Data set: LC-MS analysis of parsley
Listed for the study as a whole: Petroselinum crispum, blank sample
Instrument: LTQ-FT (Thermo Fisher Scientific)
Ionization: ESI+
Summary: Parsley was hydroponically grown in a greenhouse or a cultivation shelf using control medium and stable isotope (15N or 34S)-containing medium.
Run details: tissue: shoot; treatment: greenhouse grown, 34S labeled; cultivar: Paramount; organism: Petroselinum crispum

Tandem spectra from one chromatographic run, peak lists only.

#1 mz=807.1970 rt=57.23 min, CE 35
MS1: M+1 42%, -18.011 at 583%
789.4949 (0.211)
754.2595 (0.204)
746.3102 (0.162)
679.9822 (0.378)
558.9544 (0.194)
520.0800 (0.589)
519.1919 (1.000)
313.3350 (0.219)
272.1545 (0.593)
271.0717 (0.892)

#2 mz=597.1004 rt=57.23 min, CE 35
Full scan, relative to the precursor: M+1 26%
578.6594 (0.021)
553.1855 (0.716)
511.1445 (0.134)
451.1864 (0.047)
449.8876 (0.022)
433.0262 (1.000)
406.1593 (0.017)
389.1288 (0.116)
283.1591 (0.018)

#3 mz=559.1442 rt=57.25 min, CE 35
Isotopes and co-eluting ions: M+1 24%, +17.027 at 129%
541.0222 (1.000)
522.9688 (0.215)
515.2087 (0.250)
455.4445 (0.183)
395.2562 (0.313)
383.4053 (0.134)
377.1551 (0.288)
357.2040 (0.139)
347.0110 (0.115)
311.2722 (0.197)

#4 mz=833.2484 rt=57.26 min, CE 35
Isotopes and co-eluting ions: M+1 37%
814.9975 (0.025)
585.2658 (0.086)
567.3340 (0.011)
561.0086 (0.012)
519.1671 (1.000)
501.0688 (0.015)
475.1063 (0.026)
433.1030 (0.081)
349.2150 (0.015)
271.0184 (0.619)

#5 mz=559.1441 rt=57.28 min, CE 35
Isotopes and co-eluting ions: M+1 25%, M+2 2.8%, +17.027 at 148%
541.5143 (0.345)
540.8340 (0.515)
531.3756 (0.078)
523.3318 (0.096)
515.3546 (0.086)
455.2423 (0.458)
436.9084 (0.096)
395.1104 (1.000)
394.2993 (0.131)
376.9156 (0.287)

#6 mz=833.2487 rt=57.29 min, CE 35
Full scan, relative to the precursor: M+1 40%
815.2396 (0.018)
747.0440 (0.014)
585.2826 (0.059)
567.1834 (0.014)
519.1110 (1.000)
501.1210 (0.018)
475.1982 (0.026)
433.0678 (0.094)
313.0943 (0.013)
271.0717 (0.663)

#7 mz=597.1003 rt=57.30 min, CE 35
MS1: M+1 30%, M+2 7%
579.3892 (0.052)
578.2792 (0.069)
553.1503 (0.744)
535.9265 (0.031)
511.1219 (0.135)
507.0402 (0.027)
463.2589 (0.021)
451.2341 (0.042)
433.1077 (1.000)
389.1337 (0.224)

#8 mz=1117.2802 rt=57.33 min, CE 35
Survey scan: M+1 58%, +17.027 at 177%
1041.8069 (0.072)
955.5304 (0.162)
954.7170 (0.064)
791.1141 (0.051)
779.0336 (0.154)
617.7667 (0.045)
617.1147 (1.000)
449.1193 (0.042)
431.0182 (0.146)

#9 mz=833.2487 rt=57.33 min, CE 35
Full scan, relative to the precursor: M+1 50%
815.2017 (0.017)
585.3105 (0.044)
567.1519 (0.012)
519.0975 (1.000)
501.1901 (0.014)
475.1119 (0.026)
433.1059 (0.087)
313.0248 (0.013)
271.0615 (0.634)

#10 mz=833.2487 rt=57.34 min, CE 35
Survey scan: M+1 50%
816.0701 (0.034)
586.2095 (0.064)
568.2115 (0.025)
520.1780 (1.000)
519.1163 (0.633)
476.1040 (0.030)
434.1904 (0.057)
433.0400 (0.063)
272.1115 (0.400)
271.0298 (0.659)

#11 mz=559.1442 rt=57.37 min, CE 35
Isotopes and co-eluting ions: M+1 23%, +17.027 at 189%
542.0371 (1.000)
536.2340 (0.226)
533.1705 (0.197)
502.1140 (0.256)
498.3951 (0.212)
478.4229 (0.152)
414.4865 (0.204)
395.9026 (0.274)
378.2264 (0.153)
254.9992 (0.139)

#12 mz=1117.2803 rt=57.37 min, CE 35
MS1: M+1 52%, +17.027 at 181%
1099.4861 (0.275)
1031.0817 (0.048)
955.5394 (0.097)
936.3923 (0.119)
816.4159 (0.132)
790.4984 (0.060)
789.3868 (0.064)
617.2308 (1.000)
599.1725 (0.085)
309.2232 (0.109)

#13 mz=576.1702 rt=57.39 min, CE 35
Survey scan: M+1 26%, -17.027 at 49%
558.2885 (0.108)
541.1201 (0.019)
394.9400 (1.000)
377.0372 (0.010)
359.0320 (0.027)
273.0749 (0.011)
255.0050 (0.024)
165.0428 (0.015)

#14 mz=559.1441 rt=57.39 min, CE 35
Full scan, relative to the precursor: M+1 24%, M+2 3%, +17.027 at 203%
550.8934 (0.214)
545.4653 (0.271)
543.0357 (0.252)
542.2614 (1.000)
541.2791 (0.353)
537.6800 (0.219)
495.2756 (0.226)
457.0817 (0.234)
399.1794 (0.202)
293.1844 (0.179)

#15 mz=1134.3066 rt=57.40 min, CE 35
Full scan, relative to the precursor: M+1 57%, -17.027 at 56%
1115.9719 (0.635)
980.6907 (0.722)
886.3755 (0.680)
778.2535 (1.000)
728.9003 (0.322)
599.3921 (0.706)

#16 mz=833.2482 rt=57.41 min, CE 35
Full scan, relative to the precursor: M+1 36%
816.1311 (0.039)
586.3338 (0.083)
585.4223 (0.031)
568.3120 (0.026)
520.1484 (1.000)
519.0655 (0.642)
434.2350 (0.073)
433.0823 (0.068)
272.1418 (0.386)
271.0552 (0.691)

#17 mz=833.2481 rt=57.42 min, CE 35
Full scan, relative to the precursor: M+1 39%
816.2496 (0.045)
748.0692 (0.025)
586.2793 (0.096)
585.1324 (0.037)
520.1296 (1.000)
519.1874 (0.764)
434.0690 (0.079)
433.0120 (0.086)
272.1124 (0.427)
271.0742 (0.738)

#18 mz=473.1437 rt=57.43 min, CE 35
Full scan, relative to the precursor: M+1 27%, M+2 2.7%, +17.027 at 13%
455.0885 (1.000)
441.2824 (0.325)
429.2587 (0.249)
401.3571 (0.198)
390.3221 (0.187)
377.2390 (0.189)
353.4001 (0.238)
343.9519 (0.189)
311.0939 (0.222)
272.8578 (0.174)

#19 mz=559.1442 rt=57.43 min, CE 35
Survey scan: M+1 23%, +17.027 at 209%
542.1934 (1.000)
541.1891 (0.379)
519.2142 (0.244)
507.1504 (0.181)
493.4546 (0.210)
467.9874 (0.172)
411.3834 (0.328)
397.4719 (0.237)
396.1502 (0.229)
395.0060 (0.363)

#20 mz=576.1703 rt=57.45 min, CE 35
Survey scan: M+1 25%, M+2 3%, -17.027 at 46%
559.3989 (0.523)
558.2518 (0.292)
539.8491 (0.096)
533.1813 (0.110)
487.2785 (0.102)
447.1211 (0.093)
396.0634 (1.000)
395.1458 (0.432)
284.2184 (0.089)
263.0138 (0.083)

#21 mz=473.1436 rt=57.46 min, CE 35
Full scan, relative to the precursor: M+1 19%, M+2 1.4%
455.3378 (1.000)
443.3707 (0.210)
431.0092 (0.249)
430.2442 (0.105)
413.1673 (0.167)
374.1373 (0.120)
347.3302 (0.136)
311.1418 (0.105)
305.1089 (0.163)
219.0120 (0.093)

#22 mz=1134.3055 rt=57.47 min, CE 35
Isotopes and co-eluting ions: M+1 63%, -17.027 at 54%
952.1774 (0.700)
937.5106 (0.349)
833.6766 (0.557)
703.5567 (1.000)
633.4786 (0.876)
583.0356 (0.458)

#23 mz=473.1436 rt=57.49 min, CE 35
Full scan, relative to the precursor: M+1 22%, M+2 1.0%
431.2275 (0.435)
429.4391 (0.431)
419.3018 (0.409)
417.4587 (0.390)
398.3351 (1.000)
395.0331 (0.536)
289.3574 (0.354)
221.2395 (0.487)
196.0750 (0.490)
177.1108 (0.599)

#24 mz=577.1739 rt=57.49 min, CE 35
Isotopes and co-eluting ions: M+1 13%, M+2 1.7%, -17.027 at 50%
559.3491 (0.081)
558.6334 (0.141)
545.3152 (0.058)
508.3751 (0.097)
503.1284 (0.060)
448.2789 (0.070)
434.8291 (0.084)
421.1604 (0.067)
396.1888 (1.000)
395.0726 (0.494)

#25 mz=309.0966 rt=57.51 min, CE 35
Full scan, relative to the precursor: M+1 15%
291.0771 (0.258)
280.9708 (0.032)
273.1003 (0.024)
263.1692 (0.024)
213.1005 (0.102)
203.0747 (0.017)
164.9848 (0.064)
146.8754 (1.000)
126.8958 (0.018)
118.9540 (0.020)

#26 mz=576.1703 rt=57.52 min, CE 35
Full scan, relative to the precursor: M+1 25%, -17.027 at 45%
559.0677 (0.485)
530.9899 (0.073)
495.9527 (0.106)
466.1202 (0.097)
406.1987 (0.066)
396.0405 (1.000)
395.0140 (0.585)
349.0297 (0.063)
257.0680 (0.064)
165.2167 (0.087)

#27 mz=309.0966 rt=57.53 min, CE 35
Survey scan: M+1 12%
290.9754 (0.260)
281.1700 (0.020)
273.0263 (0.018)
263.1089 (0.024)
235.1969 (0.012)
213.1458 (0.109)
203.0774 (0.037)
165.0234 (0.054)
146.9301 (1.000)
126.9718 (0.015)

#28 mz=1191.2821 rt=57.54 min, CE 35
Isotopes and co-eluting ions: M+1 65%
1027.1526 (1.000)
1026.5510 (0.103)
1008.9955 (0.094)
943.1943 (0.161)
809.0668 (0.079)
779.2031 (0.302)
761.0643 (0.145)
615.3653 (0.060)
519.1190 (0.968)
433.2229 (0.064)

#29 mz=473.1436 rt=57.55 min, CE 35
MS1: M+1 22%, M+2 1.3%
457.4045 (0.579)
456.2228 (1.000)
429.2951 (0.335)
409.3376 (0.303)
386.2910 (0.312)
368.3669 (0.313)
309.7623 (0.667)
291.7399 (0.372)
248.8134 (0.446)
191.0498 (0.335)

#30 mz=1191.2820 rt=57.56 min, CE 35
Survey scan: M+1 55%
1113.0846 (0.058)
1027.1550 (0.744)
1008.9030 (0.154)
990.9254 (0.071)
943.2468 (0.204)
779.1445 (0.273)
761.1299 (0.108)
561.1416 (0.075)
519.0651 (1.000)
433.1036 (0.058)

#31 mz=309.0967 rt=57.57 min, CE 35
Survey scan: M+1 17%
291.2296 (0.227)
263.1437 (0.023)
251.0920 (0.021)
231.0848 (0.019)
227.0227 (0.024)
213.1361 (0.114)
203.1972 (0.047)
165.0081 (0.029)
146.9456 (1.000)
126.8333 (0.021)

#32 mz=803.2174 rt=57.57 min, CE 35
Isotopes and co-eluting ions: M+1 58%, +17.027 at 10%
773.1556 (0.124)
517.1239 (0.964)
487.0518 (0.150)
355.0120 (0.354)
337.2082 (0.404)
325.2288 (0.162)
303.0703 (0.249)
302.1015 (0.774)
301.0752 (1.000)
287.1677 (0.343)

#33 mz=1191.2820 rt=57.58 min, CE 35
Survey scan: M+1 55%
1028.0691 (1.000)
1027.3473 (0.625)
1009.7875 (0.197)
944.0374 (0.295)
882.2278 (0.196)
780.1409 (0.926)
743.0712 (0.202)
597.3422 (0.456)
520.0395 (0.458)
519.0651 (0.970)

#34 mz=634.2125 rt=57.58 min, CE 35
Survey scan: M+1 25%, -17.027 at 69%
616.3428 (1.000)
615.4563 (0.231)
602.2162 (0.142)
598.4025 (0.133)
526.3931 (0.131)
509.8323 (0.113)
452.8338 (0.574)
308.2534 (0.289)
291.0443 (0.115)
270.9462 (0.126)

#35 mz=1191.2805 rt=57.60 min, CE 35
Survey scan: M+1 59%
1027.2478 (1.000)
1026.5797 (0.161)
1009.0469 (0.268)
991.1804 (0.227)
943.0137 (0.137)
844.9718 (0.173)
779.3082 (0.306)
597.3081 (0.221)
596.6223 (0.090)
519.1495 (0.914)

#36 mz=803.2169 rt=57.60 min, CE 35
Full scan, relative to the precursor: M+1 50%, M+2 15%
516.9934 (1.000)
487.0692 (0.115)
355.0609 (0.305)
337.2215 (0.329)
325.1777 (0.093)
305.1846 (0.091)
303.1421 (0.110)
302.1502 (0.402)
301.1306 (0.516)
287.1221 (0.286)

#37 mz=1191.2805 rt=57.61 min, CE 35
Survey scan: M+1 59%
1174.2856 (0.146)
1149.2122 (0.361)
1028.1931 (1.000)
968.2440 (0.216)
944.0558 (0.343)
780.3596 (0.190)
779.3542 (0.259)
762.2674 (0.171)
520.0447 (0.254)
519.1384 (0.434)

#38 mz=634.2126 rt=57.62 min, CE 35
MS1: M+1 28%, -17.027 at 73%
616.4964 (0.855)
615.8415 (0.681)
568.2211 (0.173)
552.3583 (0.168)
522.3944 (0.203)
452.8228 (1.000)
451.5325 (0.109)
326.6741 (0.134)
290.1019 (0.114)
270.9592 (0.292)

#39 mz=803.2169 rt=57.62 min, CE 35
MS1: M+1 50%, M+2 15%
518.1836 (1.000)
517.0819 (0.498)
356.0338 (0.196)
355.1307 (0.333)
338.2390 (0.338)
337.0888 (0.454)
303.0437 (0.275)
302.1377 (0.337)
301.1408 (0.335)
287.1661 (0.462)

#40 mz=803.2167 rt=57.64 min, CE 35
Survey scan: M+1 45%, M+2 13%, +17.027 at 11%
517.1266 (1.000)
487.0741 (0.126)
354.9862 (0.362)
337.1495 (0.356)
325.1622 (0.128)
305.2094 (0.099)
303.0956 (0.125)
302.0789 (0.243)
301.1149 (0.449)
287.2108 (0.267)

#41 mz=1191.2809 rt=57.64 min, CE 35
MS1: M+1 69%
1028.0820 (1.000)
1009.6715 (0.154)
943.2177 (0.368)
780.0969 (0.173)
779.1518 (0.243)
762.1302 (0.135)
598.0848 (0.208)
597.0192 (0.254)
520.1191 (0.671)
519.0347 (0.879)

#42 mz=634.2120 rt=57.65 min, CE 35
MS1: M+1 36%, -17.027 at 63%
617.0151 (0.188)
616.1721 (1.000)
598.4791 (0.172)
597.8249 (0.202)
588.2566 (0.085)
545.6701 (0.159)
540.4744 (0.114)
452.8583 (0.691)
327.3785 (0.074)
308.1343 (0.395)

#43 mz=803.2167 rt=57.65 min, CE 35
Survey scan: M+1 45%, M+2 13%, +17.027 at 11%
774.0034 (0.197)
518.1367 (1.000)
517.0543 (0.815)
487.1495 (0.250)
356.0891 (0.374)
338.2270 (0.594)
337.1495 (0.371)
301.1281 (0.307)
288.0230 (0.207)
287.0266 (0.589)

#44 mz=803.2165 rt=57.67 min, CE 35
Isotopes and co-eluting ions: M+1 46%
774.0257 (0.157)
518.1262 (1.000)
517.2289 (0.546)
488.1738 (0.196)
356.0939 (0.181)
355.0964 (0.545)
338.2257 (0.369)
337.1561 (0.501)
288.0578 (0.185)
287.0295 (0.493)

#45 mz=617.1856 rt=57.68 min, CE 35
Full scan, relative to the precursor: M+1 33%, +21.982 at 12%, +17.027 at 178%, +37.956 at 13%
599.2866 (1.000)
598.5839 (0.158)
581.2310 (0.065)
580.2051 (0.063)
573.3102 (0.210)
571.1616 (0.067)
534.5110 (0.087)
447.5268 (0.087)
428.0867 (0.055)
258.3124 (0.064)

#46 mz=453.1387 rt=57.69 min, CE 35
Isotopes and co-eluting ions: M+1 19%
444.0075 (0.160)
435.3782 (0.187)
423.2711 (0.132)
407.2790 (0.066)
395.2745 (0.094)
351.0798 (0.065)
309.1315 (0.154)
291.0411 (0.787)
288.8887 (0.067)
147.0399 (1.000)

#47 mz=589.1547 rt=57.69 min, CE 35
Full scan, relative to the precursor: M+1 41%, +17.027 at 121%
578.8130 (0.101)
571.3022 (1.000)
570.3915 (0.204)
560.4971 (0.082)
552.9122 (0.074)
545.2888 (0.218)
530.8535 (0.059)
527.4001 (0.060)
457.7019 (0.059)
435.1129 (0.170)

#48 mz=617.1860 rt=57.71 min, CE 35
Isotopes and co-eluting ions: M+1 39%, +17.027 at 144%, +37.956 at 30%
600.1570 (0.066)
599.2767 (1.000)
581.2220 (0.131)
573.5398 (0.112)
572.7312 (0.160)
569.2774 (0.126)
527.0842 (0.050)
452.3231 (0.054)
449.0048 (0.055)
431.1854 (0.061)

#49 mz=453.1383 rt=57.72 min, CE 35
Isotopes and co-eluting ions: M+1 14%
435.2478 (0.409)
425.3013 (0.068)
410.0987 (0.081)
351.1929 (0.156)
309.1249 (0.176)
291.1431 (0.632)
255.0390 (0.197)
231.0347 (0.085)
187.0717 (0.067)
147.0461 (1.000)

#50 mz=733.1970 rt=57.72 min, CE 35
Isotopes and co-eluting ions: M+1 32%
715.2284 (0.046)
688.7824 (0.023)
647.0145 (0.076)
538.6935 (0.012)
519.0815 (0.496)
501.0414 (0.021)
485.2317 (0.033)
475.2465 (0.039)
433.0413 (0.046)
271.0218 (1.000)

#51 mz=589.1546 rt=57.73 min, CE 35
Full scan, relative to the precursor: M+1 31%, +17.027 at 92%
571.3064 (1.000)
570.5406 (0.448)
553.6670 (0.113)
545.2469 (0.134)
522.8109 (0.091)
464.3847 (0.078)
436.2888 (0.131)
430.3095 (0.091)
424.3963 (0.112)
423.2449 (0.100)

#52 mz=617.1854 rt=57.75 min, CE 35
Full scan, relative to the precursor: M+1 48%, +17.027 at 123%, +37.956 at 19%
608.4975 (0.079)
599.2238 (1.000)
587.1791 (0.060)
581.3939 (0.073)
573.2752 (0.164)
572.5788 (0.054)
555.4567 (0.053)
450.0974 (0.082)
436.1400 (0.056)
285.2313 (0.049)

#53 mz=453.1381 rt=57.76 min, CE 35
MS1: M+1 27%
435.2990 (0.354)
434.2474 (0.075)
395.3958 (0.120)
393.3388 (0.158)
381.1609 (0.097)
351.2799 (0.219)
309.2380 (0.104)
291.2034 (0.523)
187.0132 (0.080)
147.0164 (1.000)

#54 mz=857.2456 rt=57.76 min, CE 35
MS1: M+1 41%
839.1461 (1.000)
838.5202 (0.096)
821.0307 (0.144)
803.2167 (0.076)
771.1004 (0.081)
609.1486 (0.096)
591.2205 (0.168)
573.1942 (0.081)
519.0620 (0.470)
271.0613 (0.847)

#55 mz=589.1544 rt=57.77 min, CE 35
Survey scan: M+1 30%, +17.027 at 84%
572.7850 (0.070)
571.3508 (1.000)
570.2444 (0.300)
553.3074 (0.116)
545.3580 (0.104)
501.2215 (0.109)
458.4959 (0.092)
436.2543 (0.091)
323.0789 (0.100)
271.1837 (0.086)

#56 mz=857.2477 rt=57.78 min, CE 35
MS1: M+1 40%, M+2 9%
839.1851 (1.000)
821.1851 (0.104)
813.1322 (0.080)
803.2370 (0.071)
591.2291 (0.180)
573.2398 (0.065)
555.1524 (0.060)
519.0991 (0.513)
321.1296 (0.055)
271.0829 (0.793)

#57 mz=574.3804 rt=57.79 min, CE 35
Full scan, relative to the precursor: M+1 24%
557.2004 (1.000)
556.2759 (0.437)
538.3035 (0.177)
454.3742 (0.111)
411.1226 (0.109)
395.1163 (0.112)
323.1569 (0.212)
265.1194 (0.125)
221.0694 (0.214)
190.9424 (0.255)

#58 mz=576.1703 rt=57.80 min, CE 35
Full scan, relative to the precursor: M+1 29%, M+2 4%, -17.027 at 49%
561.2114 (0.118)
560.3486 (0.356)
537.2947 (0.308)
497.2482 (1.000)
496.1359 (0.655)
487.4005 (0.102)
414.2969 (0.533)
397.0767 (0.276)
395.8827 (0.253)
394.8394 (0.178)

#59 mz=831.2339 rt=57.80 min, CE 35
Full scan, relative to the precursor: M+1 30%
813.2372 (0.098)
583.3502 (0.310)
543.2656 (0.030)
519.1215 (1.000)
475.2111 (0.046)
433.0145 (0.078)
336.8734 (0.027)
312.9561 (0.041)
301.0405 (0.119)
271.0907 (0.538)

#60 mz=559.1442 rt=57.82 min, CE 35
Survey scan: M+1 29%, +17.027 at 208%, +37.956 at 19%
550.8264 (0.199)
541.1791 (1.000)
540.2983 (0.340)
523.2100 (0.173)
439.2371 (0.147)
412.3538 (0.159)
397.2940 (0.195)
353.1472 (0.222)
311.0294 (0.145)
290.9241 (0.128)
